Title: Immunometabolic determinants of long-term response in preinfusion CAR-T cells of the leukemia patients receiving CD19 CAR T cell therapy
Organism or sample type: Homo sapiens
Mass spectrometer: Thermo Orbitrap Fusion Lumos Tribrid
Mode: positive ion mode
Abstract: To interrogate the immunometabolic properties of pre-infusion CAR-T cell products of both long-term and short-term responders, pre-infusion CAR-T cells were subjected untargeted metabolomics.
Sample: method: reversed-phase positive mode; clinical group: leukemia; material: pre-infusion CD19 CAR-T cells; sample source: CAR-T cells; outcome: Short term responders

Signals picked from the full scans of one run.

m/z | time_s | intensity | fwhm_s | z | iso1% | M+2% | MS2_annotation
228.232 | 578 | 5.1e6 | 3 | 1 | 17 | - | C14H30NO+
111.092 | 579 | 3.4e6 | 15 | - | - | - | C6H11N2+
122.071 | 581 | 2.0e6 | 13 | - | - | - | C6H8N3+
371.101 | 582 | 3.3e6 | 4 | 1 | 28 | 17 |
223.064 | 582 | 2.1e6 | 3 | - | - | - |
463.131 | 582 | 2.1e6 | 3 | 1 | 39 | 25 |
297.083 | 582 | 1.9e6 | 3 | 1 | 21 | 11 |
355.070 | 582 | 1.6e6 | 7 | 1 | 27 | 18 |
336.326 | 584 | 2.6e6 | 4 | 1 | 28 | - |
122.096 | 585 | 2.1e6 | 5 | - | - | - |
140.082 | 586 | 2.2e6 | 3 | - | - | - | C6H10N3O+
125.090 | 586 | 1.7e6 | 5 | - | - | - |
531.274 | 588 | 1.7e6 | 4 | 1 | 36 | 6 |
637.306 | 589 | 3.0e7 | 3 | 1 | 38 | 8 |
654.332 | 589 | 1.0e7 | 3 | 1 | 37 | 8 |
710.395 | 589 | 3.5e6 | 3 | 1 | 42 | 11 |
972.481 | 589 | 2.5e6 | 3 | 2 | 93 | - |
1290.629 | 589 | 2.3e6 | 3 | 1 | 95 | 24 |
659.288 | 589 | 2.2e6 | 3 | 1 | 35 | 9 |
695.359 | 589 | 2.1e6 | 4 | 1 | 38 | - |
581.243 | 589 | 1.6e6 | 3 | 1 | 28 | 6 |
352.321 | 590 | 1.2e7 | 3 | 1 | 23 | 3 |
335.295 | 590 | 2.2e6 | 3 | 1 | 28 | - |
140.082 | 591 | 2.5e6 | 5 | - | - | - | C6H10N3O+
136.087 | 591 | 1.8e6 | 13 | - | - | - |
110.071 | 593 | 3.5e6 | 15 | - | - | - | C5H8N3+
111.092 | 593 | 3.5e6 | 4 | - | - | - | C6H11N2+
112.087 | 593 | 3.3e6 | 8 | - | - | - |
126.102 | 593 | 3.0e6 | 4 | - | - | - |
438.379 | 596 | 1.6e6 | 5 | 1 | 27 | - |
427.303 | 598 | 5.3e6 | 3 | 1 | 22 | 4 |
387.311 | 598 | 2.0e6 | 3 | 1 | 23 | - | C22H43O5+
110.071 | 603 | 4.0e6 | 4 | - | - | - | C5H8N3+
124.087 | 604 | 3.9e7 | 30 | 1 | 7 | - | C6H10N3+
217.120 | 604 | 3.9e6 | 3 | 1 | 9 | - |
111.092 | 604 | 3.4e6 | 6 | - | - | - | C6H11N2+
122.071 | 604 | 2.9e6 | 21 | - | - | - | C6H8N3+
113.071 | 604 | 2.8e6 | 13 | - | - | - | C5H9N2O+
136.087 | 604 | 2.4e6 | 7 | 1 | 9 | - |
137.082 | 604 | 1.9e6 | 4 | - | - | - |
138.102 | 604 | 1.8e6 | 24 | 1 | 8 | - | C7H12N3+
110.071 | 606 | 4.4e6 | 7 | - | - | - | C5H8N3+
270.279 | 609 | 2.5e6 | 4 | 1 | 19 | - |
125.090 | 609 | 1.9e6 | 4 | - | - | - |
136.087 | 610 | 1.8e6 | 3 | - | - | - |
136.062 | 611 | 2.3e6 | 26 | - | - | - | C5H6N5+
122.096 | 611 | 1.9e6 | 14 | - | - | - |
111.092 | 612 | 3.0e6 | 13 | - | - | - | C6H11N2+
554.176 | 614 | 1.7e6 | 6 | 1 | 51 | 32 |
136.087 | 614 | 1.8e6 | 4 | - | - | - |
313.274 | 615 | 2.8e6 | 3 | 1 | 20 | - | C19H37O3+
217.120 | 616 | 2.4e6 | 8 | - | - | - | C10H13N6+
110.071 | 618 | 3.7e6 | 2 | - | - | - | C5H8N3+
376.319 | 618 | 2.0e6 | 3 | 1 | 22 | - |
336.326 | 618 | 1.9e6 | 4 | 1 | 29 | - | C22H42NO+
457.350 | 618 | 1.8e6 | 2 | - | - | - |
367.246 | 618 | 1.7e6 | 5 | - | - | - |
354.337 | 619 | 3.9e6 | 3 | 1 | 23 | - | C22H44NO2+
136.087 | 619 | 1.8e6 | 10 | - | - | - |
226.180 | 623 | 3.5e6 | 3 | 1 | 15 | - | C13H24NO2+
228.196 | 623 | 2.7e6 | 3 | 1 | 15 | - |
113.071 | 623 | 1.7e6 | 8 | - | - | - | C5H9N2O+
112.087 | 626 | 3.7e6 | 3 | - | - | - |
136.062 | 628 | 2.3e6 | 24 | - | - | - | C5H6N5+
110.071 | 629 | 5.2e6 | 4 | 1 | 6 | - | C5H8N3+
776.232 | 630 | 3.7e6 | 6 | 1 | 64 | 56 |
217.120 | 630 | 9.7e6 | 2 | 1 | 10 | - |
151.098 | 630 | 7.4e6 | 2 | 1 | 7 | - | C7H11N4+
112.087 | 630 | 6.7e6 | 2 | 1 | 6 | - |
111.092 | 630 | 4.7e6 | 2 | 1 | 6 | 8 | C6H11N2+
126.102 | 630 | 3.5e6 | 2 | - | - | - |
149.082 | 630 | 2.9e6 | 18 | 1 | 6 | - | C7H9N4+
192.124 | 630 | 2.6e6 | 2 | - | - | - | C9H14N5+
286.256 | 630 | 2.4e6 | 26 | 1 | 16 | - |
137.082 | 630 | 2.3e6 | 8 | - | - | - |
165.113 | 630 | 2.3e6 | 33 | 1 | 7 | 9 |
176.093 | 630 | 2.2e6 | 2 | - | - | - |
178.109 | 630 | 2.1e6 | 2 | - | - | - |
190.109 | 630 | 2.1e6 | 8 | - | - | - |
150.103 | 630 | 1.8e6 | 8 | - | - | - |
113.071 | 633 | 2.3e6 | 7 | 1 | 16 | - | C5H9N2O+
268.246 | 633 | 4.5e7 | 5 | 1 | 16 | 3 |
124.087 | 633 | 3.5e7 | 5 | 1 | 7 | - | C6H10N3+
110.071 | 633 | 3.9e6 | 4 | - | - | - | C5H8N3+
163.098 | 634 | 4.1e6 | 4 | 1 | 8 | - | C8H11N4+
122.071 | 634 | 2.9e6 | 4 | - | - | - | C6H8N3+
140.082 | 634 | 2.3e6 | 4 | 1 | 7 | - | C6H10N3O+
136.087 | 634 | 2.0e6 | 9 | - | - | - |
244.246 | 634 | 1.7e6 | 31 | 1 | 15 | - |
110.071 | 635 | 4.0e6 | 3 | - | - | - | C5H8N3+
122.096 | 635 | 2.1e6 | 16 | - | - | - |
455.335 | 638 | 4.2e6 | 3 | 1 | 28 | 5 |
202.109 | 638 | 2.6e6 | 60 | - | - | - |
217.120 | 639 | 5.1e6 | 2 | 1 | 11 | - | C10H13N6+
110.071 | 639 | 4.1e6 | 4 | - | - | - | C5H8N3+
111.092 | 639 | 3.3e6 | 4 | 1 | 7 | 8 | C6H11N2+
126.102 | 639 | 2.4e6 | 4 | - | - | - |
137.082 | 639 | 1.6e6 | 12 | - | - | - |
110.071 | 644 | 2.8e6 | 4 | - | - | - | C5H8N3+
124.087 | 645 | 4.9e7 | 3 | 1 | 7 | - | C6H10N3+
140.082 | 645 | 2.4e6 | 10 | 1 | 7 | - | C6H10N3O+
123.079 | 645 | 2.4e6 | 3 | - | - | - |
111.092 | 645 | 1.7e6 | 4 | - | - | - | C6H11N2+
126.102 | 648 | 2.0e6 | 8 | - | - | - |
136.087 | 649 | 1.8e6 | 10 | - | - | - |
621.311 | 650 | 5.4e6 | 3 | 1 | 38 | 7 | C33H51O7P2+
628.195 | 650 | 4.1e6 | 4 | 1 | 55 | 40 |
110.071 | 651 | 2.4e6 | 3 | - | - | - | C5H8N3+
110.071 | 654 | 2.9e6 | 2 | - | - | - | C5H8N3+
217.120 | 655 | 6.2e6 | 2 | 1 | 9 | - |
112.087 | 655 | 3.8e6 | 2 | - | - | - | C5H10N3+
111.092 | 655 | 3.0e6 | 2 | - | - | - | C6H11N2+
192.124 | 655 | 1.8e6 | 2 | - | - | - | C9H14N5+
136.087 | 657 | 1.9e6 | 9 | - | - | - |
140.082 | 657 | 1.8e6 | 12 | - | - | - | C6H10N3O+
663.454 | 658 | 1.6e7 | 7 | 1 | 45 | 11 | C42H64O4P+
736.543 | 659 | 4.0e6 | 7 | 1 | 51 | 14 |
110.071 | 660 | 2.8e6 | 8 | - | - | - | C5H8N3+
310.311 | 660 | 2.6e6 | 4 | 1 | 21 | - |
122.096 | 660 | 2.0e6 | 14 | - | - | - |
680.480 | 660 | 1.9e6 | 8 | - | - | - |
122.096 | 666 | 2.0e6 | 4 | - | - | - |
391.284 | 669 | 3.3e6 | 4 | 1 | 26 | 3 |
217.120 | 672 | 7.2e6 | 2 | 1 | 10 | - |
112.087 | 672 | 5.6e6 | 2 | 1 | 6 | - | C5H10N3+
151.098 | 672 | 5.2e6 | 2 | - | - | - | C7H11N4+
111.092 | 672 | 5.2e6 | 2 | 1 | 7 | 7 | C6H11N2+
110.071 | 672 | 4.7e6 | 5 | - | - | - | C5H8N3+
126.102 | 672 | 2.7e6 | 2 | 1 | 5 | - |
136.087 | 672 | 2.3e6 | 7 | - | - | - |
137.082 | 672 | 2.0e6 | 2 | - | - | - |
176.093 | 672 | 2.0e6 | 2 | - | - | - | C8H10N5+
150.103 | 672 | 2.0e6 | 3 | - | - | - | C8H12N3+
192.124 | 672 | 1.7e6 | 2 | - | - | - |
138.102 | 672 | 1.7e6 | 4 | - | - | - | C7H12N3+
175.098 | 672 | 1.7e6 | 3 | 1 | 7 | - |
202.216 | 673 | 8.9e6 | 3 | - | - | - | C12H28NO+
122.096 | 673 | 2.2e6 | 6 | - | - | - |
125.090 | 673 | 1.9e6 | 8 | - | - | - |
110.071 | 674 | 3.2e6 | 9 | - | - | - | C5H8N3+
111.092 | 675 | 2.2e6 | 4 | - | - | - | C6H11N2+
122.096 | 682 | 2.1e6 | 3 | - | - | - |
123.079 | 683 | 1.7e6 | 7 | - | - | - |
136.087 | 684 | 2.0e6 | 3 | - | - | - |
111.092 | 685 | 2.2e6 | 5 | - | - | - | C6H11N2+
122.096 | 685 | 1.9e6 | 3 | - | - | - |
112.087 | 685 | 1.7e6 | 13 | - | - | - |
113.071 | 691 | 2.9e6 | 8 | 1 | 5 | - | C5H9N2O+
124.087 | 692 | 3.2e7 | 19 | 1 | 7 | - | C6H10N3+
123.079 | 692 | 1.8e6 | 10 | - | - | - |
161.082 | 694 | 2.2e6 | 7 | 1 | 7 | - | C8H9N4+
140.082 | 694 | 2.1e6 | 12 | 1 | 8 | - | C6H10N3O+
136.087 | 694 | 2.1e6 | 5 | - | - | - | C7H10N3+
217.120 | 695 | 1.9e6 | 3 | - | - | - |
702.214 | 697 | 3.3e6 | 4 | 1 | 63 | 49 |
125.090 | 700 | 1.9e6 | 3 | - | - | - |
111.092 | 700 | 1.3e7 | 2 | 1 | 6 | - | C6H11N2+
112.087 | 700 | 6.8e6 | 2 | - | - | - |
151.098 | 700 | 4.2e6 | 2 | - | - | - | C7H11N4+
217.120 | 700 | 3.7e6 | 2 | - | - | - |
126.102 | 700 | 2.8e6 | 2 | - | - | - |
192.124 | 700 | 2.3e6 | 2 | - | - | - | C9H14N5+
150.103 | 700 | 2.1e6 | 2 | - | - | - |
165.113 | 700 | 1.9e6 | 4 | - | - | - |
153.113 | 700 | 1.8e6 | 2 | - | - | - |
138.102 | 700 | 1.8e6 | 4 | - | - | - |
170.092 | 700 | 1.8e6 | 2 | - | - | - |
122.096 | 702 | 1.6e6 | 6 | - | - | - |
110.071 | 706 | 3.7e6 | 6 | - | - | - | C5H8N3+
111.092 | 707 | 2.2e6 | 4 | - | - | - | C6H11N2+
217.120 | 707 | 2.1e6 | 2 | - | - | - |
874.786 | 709 | 7.5e6 | 15 | - | - | - |
136.062 | 711 | 2.1e6 | 24 | 1 | 7 | - | C5H6N5+
900.801 | 711 | 1.9e6 | 13 | - | - | - |
537.536 | 711 | 1.7e6 | 11 | 1 | 43 | 7 |
876.800 | 713 | 6.6e6 | 14 | 1 | 54 | - |
875.789 | 713 | 4.6e6 | 15 | - | - | - |
848.770 | 713 | 3.1e6 | 11 | 1 | 56 | - | TG 50:2, C53H98O6 [M+NH4]+
902.816 | 713 | 2.1e6 | 13 | - | - | - | TG 54:3, C57H104O6 [M+NH4]+
850.784 | 713 | 2.0e6 | 15 | 1 | 44 | - |
575.504 | 713 | 1.8e6 | 14 | - | - | - |
136.062 | 716 | 1.9e6 | 2 | - | - | - |
760.585 | 717 | 3.4e7 | 9 | 1 | 46 | 12 | PC 34:1, C42H82NO8P [M+H]+
758.570 | 717 | 1.1e7 | 9 | 1 | 48 | - | C42H81NO8P+
786.601 | 717 | 9.4e6 | 9 | 1 | 45 | - | C44H85NO8P+
782.567 | 717 | 8.4e6 | 6 | 1 | 42 | - | C42H82NNaO8P+
732.554 | 717 | 7.8e6 | 9 | 1 | 45 | - |
734.569 | 717 | 6.6e6 | 9 | 1 | 47 | 13 |
612.628 | 717 | 4.3e6 | 7 | - | - | - |
780.553 | 717 | 4.1e6 | 8 | 1 | 49 | - |
784.584 | 717 | 3.8e6 | 8 | 1 | 49 | - |
788.614 | 717 | 3.8e6 | 8 | 1 | 44 | 12 |
802.596 | 717 | 3.6e6 | 10 | 1 | 51 | 17 | C44H85NO9P+
577.519 | 717 | 3.4e6 | 13 | 1 | 40 | 9 | C37H69O4+
815.699 | 717 | 3.3e6 | 7 | 1 | 51 | 13 | C47H95N2O6P [M+H]+
603.535 | 717 | 3.2e6 | 7 | 1 | 50 | - | C39H71O4+
731.607 | 717 | 3.0e6 | 10 | 1 | 38 | 13 | C41H84N2O6P+
810.600 | 717 | 2.8e6 | 8 | 1 | 53 | - | C46H84NO8P [M+H]+
808.583 | 717 | 2.8e6 | 7 | 1 | 44 | - |
813.684 | 717 | 2.8e6 | 7 | 1 | 48 | - | SM 42:2;O2, C47H93N2O6P [M+H]+
706.538 | 717 | 2.3e6 | 9 | 1 | 43 | 18 | PC 30:0, C38H76NO8P [M+H]+
806.569 | 717 | 2.2e6 | 9 | 1 | 52 | - | C46H80NO8P [M+H]+
605.550 | 717 | 2.1e6 | 7 | 1 | 43 | 11 |
812.615 | 717 | 1.8e6 | 9 | 1 | 44 | - |
766.538 | 717 | 1.8e6 | 7 | 1 | 46 | - |
754.536 | 717 | 1.8e6 | 8 | 1 | 55 | - |
642.666 | 717 | 1.7e6 | 6 | - | - | - |
834.600 | 717 | 1.7e6 | 9 | 1 | 46 | - |
627.535 | 717 | 6.2e6 | 6 | 1 | 46 | 25 | C41H71O4+
614.643 | 717 | 5.1e6 | 6 | - | - | - |
909.546 | 717 | 4.2e6 | 5 | 1 | 48 | 27 |
904.591 | 717 | 1.9e6 | 6 | 1 | 48 | - |
902.675 | 717 | 1.8e6 | 5 | - | - | - |
756.551 | 717 | 1.8e6 | 6 | 1 | 37 | - |
824.578 | 717 | 1.7e6 | 5 | 1 | 44 | - |
885.546 | 717 | 1.7e6 | 5 | 1 | 46 | - |
931.528 | 717 | 1.6e6 | 5 | 1 | 67 | - |
136.062 | 718 | 2.0e6 | 3 | - | - | - |
158.964 | 719 | 2.4e6 | 5 | - | - | - |
226.952 | 719 | 1.3e7 | 4 | 1 | 3 | 1 |
362.926 | 719 | 2.9e6 | 4 | 1 | 5 | - |
122.096 | 720 | 9.8e6 | 3 | 1 | 9 | - | C8H12N+
202.216 | 720 | 9.3e6 | 4 | 1 | 6 | - |
430.914 | 720 | 3.7e6 | 4 | 1 | 8 | - |
498.901 | 720 | 1.8e6 | 3 | - | - | - |
118.086 | 720 | 1.6e7 | 4 | 1 | 5 | - |
140.068 | 721 | 1.8e6 | 4 | - | - | - |
141.959 | 723 | 3.0e7 | 2 | - | - | - |
182.985 | 723 | 2.7e7 | 2 | - | - | - |
113.964 | 723 | 2.4e7 | 2 | - | - | - |
139.988 | 723 | 1.2e7 | 4 | 1 | 4 | 36 |
111.020 | 723 | 9.6e6 | 5 | - | - | - |
154.990 | 723 | 9.3e6 | 2 | - | - | - |
184.986 | 723 | 7.9e6 | 4 | 1 | 6 | 45 |
523.855 | 723 | 5.4e6 | 2 | - | - | - |
138.995 | 723 | 4.7e6 | 2 | - | - | - |
159.969 | 723 | 3.9e6 | 2 | - | - | - |
271.917 | 723 | 3.4e6 | 2 | - | - | - |
100.510 | 723 | 2.6e6 | 2 | - | - | - |
338.342 | 723 | 2.4e6 | 4 | 1 | 23 | - | FA 22:1 amide, C22H43NO [M+H]+
151.035 | 723 | 2.4e6 | 4 | 1 | 11 | 13 |
169.977 | 723 | 2.2e6 | 2 | - | - | - |
140.996 | 723 | 2.1e6 | 3 | - | - | - |
137.987 | 723 | 1.9e6 | 2 | - | - | - |
125.986 | 723 | 8.0e6 | 4 | 1 | 3 | - |
112.018 | 723 | 3.6e6 | 5 | - | - | - |
273.917 | 723 | 1.8e6 | 3 | - | - | - |
255.944 | 723 | 1.7e6 | 3 | - | - | - |
167.013 | 724 | 5.6e6 | 3 | 1 | 5 | - |
102.034 | 725 | 2.3e6 | 3 | - | - | - |
158.961 | 726 | 1.7e6 | 3 | - | - | - |
124.087 | 726 | 1.4e8 | 5 | 1 | 7 | - | C6H10N3+
123.079 | 726 | 1.8e6 | 2 | 1 | 16 | - |
140.082 | 727 | 4.0e6 | 4 | 1 | 6 | - | C6H10N3O+
179.093 | 727 | 2.1e6 | 5 | 1 | 7 | - | C8H11N4O+
113.071 | 727 | 1.8e6 | 5 | - | - | - | C5H9N2O+
118.086 | 731 | 1.9e6 | 18 | - | - | - |
158.003 | 732 | 2.0e6 | 29 | - | - | - |
124.087 | 762 | 2.0e6 | 9 | 1 | 6 | - |
131.118 | 763 | 2.9e6 | 81 | 1 | 7 | - | C6H15N2O+
159.113 | 763 | 2.2e6 | 131 | - | - | - |
118.086 | 764 | 1.6e6 | 12 | - | - | - |
158.961 | 775 | 4.6e6 | 125 | - | - | - |
118.086 | 778 | 1.9e6 | 7 | - | - | - |
118.086 | 794 | 2.0e6 | 15 | - | - | - |
118.086 | 801 | 1.8e6 | 11 | - | - | - |
268.246 | 811 | 8.1e6 | 113 | 1 | 15 | - |
141.959 | 814 | 3.0e6 | 115 | - | - | - |
118.086 | 816 | 1.7e6 | 8 | - | - | - |
136.062 | 817 | 6.4e6 | 96 | - | - | - |
118.086 | 820 | 1.6e6 | 5 | - | - | - |
118.086 | 835 | 1.7e6 | 8 | - | - | - |
136.062 | 836 | 6.2e6 | 8 | 1 | 6 | - |
131.118 | 836 | 2.5e6 | 63 | - | - | - | C6H15N2O+
118.086 | 839 | 1.6e6 | 4 | - | - | - |
136.062 | 842 | 5.6e6 | 3 | - | - | - |
136.062 | 848 | 5.9e6 | 10 | - | - | - |
118.086 | 851 | 1.9e6 | 8 | - | - | - |
136.062 | 865 | 6.1e6 | 32 | - | - | - |
445.120 | 869 | 1.8e6 | 109 | - | - | - |
118.086 | 876 | 1.9e6 | 14 | 1 | 6 | - |
123.055 | 881 | 2.2e6 | 140 | - | - | - |
297.083 | 884 | 4.4e6 | 72 | - | - | - |
299.062 | 884 | 2.9e6 | 72 | - | - | - |
374.099 | 884 | 2.2e6 | 78 | - | - | - |
357.067 | 885 | 2.9e6 | 81 | - | - | - |
118.086 | 885 | 1.7e6 | 7 | - | - | - |
371.101 | 889 | 4.9e7 | 81 | 1 | 35 | 19 |
355.070 | 889 | 1.7e7 | 81 | 1 | 29 | - |
124.052 | 890 | 2.8e6 | 124 | - | - | - |
223.064 | 893 | 7.7e6 | 72 | - | - | - |
118.086 | 893 | 2.1e6 | 7 | - | - | - |
159.113 | 893 | 1.7e6 | 13 | - | - | - |
